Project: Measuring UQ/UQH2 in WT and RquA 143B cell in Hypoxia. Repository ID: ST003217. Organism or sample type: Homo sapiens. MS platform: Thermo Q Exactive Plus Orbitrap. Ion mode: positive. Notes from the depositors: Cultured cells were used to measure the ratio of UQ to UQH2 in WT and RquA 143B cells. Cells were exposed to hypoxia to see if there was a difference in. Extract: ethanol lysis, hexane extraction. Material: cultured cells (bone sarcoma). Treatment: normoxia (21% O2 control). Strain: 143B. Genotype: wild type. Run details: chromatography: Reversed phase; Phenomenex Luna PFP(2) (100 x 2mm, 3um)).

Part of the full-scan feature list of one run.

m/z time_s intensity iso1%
666.639 271 4.5e5 44
691.523 271 4.3e5 -
699.553 271 3.8e5 67
621.542 271 2.1e5 -
659.527 271 1.5e6 58
631.498 271 1.2e6 44
665.511 271 5.6e5 39
836.609 271 4.9e5 -
646.619 271 3.6e5 -
609.424 271 3.1e5 -
820.651 271 1.7e6 53
812.614 271 6.4e5 -
784.577 271 5.0e5 -
619.524 271 2.6e5 -
809.581 271 6.0e5 -
793.614 272 2.8e6 56
811.596 272 2.2e5 -
819.628 272 3.6e5 -
767.600 273 2.5e6 58
618.584 273 3.2e5 -
640.559 273 2.0e5 -
647.459 273 8.4e5 45
812.610 273 2.9e5 -
666.575 274 4.5e5 50
644.598 274 5.9e5 46
626.587 274 6.0e5 -
810.595 274 5.1e5 -
627.456 275 1.0e6 38
615.496 275 3.8e5 45
860.696 275 1.2e6 58
838.721 275 7.5e5 59
821.678 275 2.1e5 -
615.624 275 3.9e5 36
834.680 276 5.0e6 54
836.699 276 7.6e5 -
651.553 276 7.1e5 42
812.705 276 2.8e6 57
794.694 277 1.5e6 55
850.654 277 7.3e5 57
623.386 277 7.4e5 39
792.585 278 3.3e5 -
704.410 278 2.2e5 -
688.442 278 2.0e5 -
750.522 278 7.9e5 56
663.689 278 6.4e5 48
680.480 279 1.4e7 48
708.511 279 5.9e6 50
736.543 279 5.0e6 51
663.454 279 9.4e7 46
607.392 279 3.1e6 39
731.490 279 6.7e5 -
663.219 279 5.9e5 51
836.686 279 4.2e5 -
663.757 279 2.3e5 46
764.559 279 2.6e5 -
722.502 279 2.2e5 54
663.153 279 2.1e5 50
685.435 279 9.6e6 46
701.409 279 3.7e6 46
726.461 279 1.8e6 49
615.631 280 4.5e5 -
795.678 281 3.8e5 -
754.545 281 2.7e5 -
821.643 281 1.3e6 62
836.704 281 8.2e5 -
814.705 281 5.3e5 39
811.595 281 3.2e5 -
603.521 281 2.6e5 -
837.687 281 2.5e5 -
838.707 281 2.1e5 -
643.525 282 4.1e5 -
764.526 282 2.6e5 -
638.565 282 3.3e5 40
788.614 282 5.3e6 46
732.555 282 2.4e6 45
744.590 282 1.5e6 47
706.537 282 1.2e6 -
610.593 282 9.4e5 50
796.611 282 9.1e5 46
795.644 282 7.9e5 -
763.600 282 7.5e5 -
721.595 282 6.8e5 -
617.507 282 6.5e5 42
748.599 282 5.9e5 29
703.574 282 4.8e5 50
692.557 282 2.5e5 -
826.716 282 2.2e5 -
814.632 282 5.4e5 55
773.624 282 4.5e5 -
771.607 282 3.3e5 -
785.582 282 2.1e5 -
849.697 282 2.1e5 -
628.603 283 1.2e7 47
784.578 283 4.6e5 -
643.584 283 4.2e5 -
634.616 283 3.8e5 42
646.613 283 1.1e7 47
602.588 283 5.2e6 40
848.691 283 3.4e5 -
666.640 283 3.1e5 58
620.598 283 4.1e6 45
820.612 283 5.0e5 -
668.595 283 4.3e6 47
684.567 283 2.5e5 52
642.579 284 1.7e6 -
616.558 284 5.9e5 -
643.588 284 6.8e5 25
679.584 286 3.9e5 44
616.603 289 1.8e6 45
634.614 289 1.8e6 49
656.595 289 1.0e6 47
660.625 290 2.6e5 -
608.597 291 9.5e5 47
862.715 291 8.6e5 63
603.522 291 5.8e5 35
840.731 291 4.5e5 58
813.691 292 2.8e5 -
836.622 292 2.2e5 -
814.627 292 5.6e5 -
764.525 292 2.1e5 -
645.541 292 3.8e5 34
647.459 292 1.6e7 47
815.629 292 2.7e5 32
605.529 292 2.4e5 -
754.553 293 2.7e5 -
750.408 293 9.5e5 49
808.581 293 8.7e5 -
794.582 293 2.7e5 57
823.645 293 2.4e5 -
636.626 293 3.1e5 44
696.626 293 2.0e5 -
670.610 294 7.3e6 47
610.185 294 2.9e6 57
686.585 294 6.6e5 44
630.619 294 1.7e7 46
648.629 294 1.6e7 49
674.644 295 4.9e5 46
656.634 295 3.9e5 53
604.604 297 4.3e6 45
622.614 297 3.6e6 45
644.594 297 1.1e6 43
633.636 299 6.7e5 -
606.618 300 7.5e5 36
650.644 302 2.5e6 46
644.633 303 7.9e5 48
662.645 303 7.8e5 49
684.627 303 4.9e5 48
609.582 303 2.3e5 -
646.621 304 2.5e5 -
624.630 305 1.0e6 43
615.621 305 2.9e5 -
636.629 305 2.2e6 46
618.618 305 2.4e6 46
658.610 305 1.3e6 48
600.609 307 5.2e5 55
638.644 309 3.4e5 44
615.571 310 9.3e5 51
676.661 310 1.9e6 49
658.650 310 1.6e6 49
698.642 310 6.5e5 53
660.660 311 2.9e5 30
684.203 311 3.8e6 65
636.649 312 2.0e5 -
650.645 313 9.4e6 -
633.638 313 4.4e6 -
672.626 313 2.9e6 47
652.651 313 1.1e6 -
688.600 313 3.4e5 43
632.634 314 9.6e6 -
651.648 314 4.4e6 -
634.646 315 1.9e6 35
608.643 316 4.4e5 43
653.664 324 4.2e5 -
664.660 324 6.3e5 49
646.651 324 5.4e5 48
636.666 335 1.5e6 46
615.631 335 4.2e5 41
660.666 335 1.1e6 48
678.676 336 1.3e6 49
700.659 336 4.4e5 47
870.585 343 7.3e5 56
892.561 343 2.9e5 57
758.222 344 2.1e6 72
863.691 353 1.1e6 -
880.718 353 9.9e5 64
901.644 353 5.7e5 67
886.676 353 5.5e5 -
865.696 353 2.3e5 -
885.672 353 8.0e5 -
864.694 353 6.7e5 -
882.724 353 2.1e5 -
895.715 389 2.2e5 66
879.756 389 2.1e5 65
869.699 391 2.5e5 -
853.725 392 3.2e5 57
827.710 395 2.4e5 -
835.239 396 3.2e5 -
832.240 396 8.2e5 83
834.239 397 5.9e5 -
923.746 419 3.3e5 64
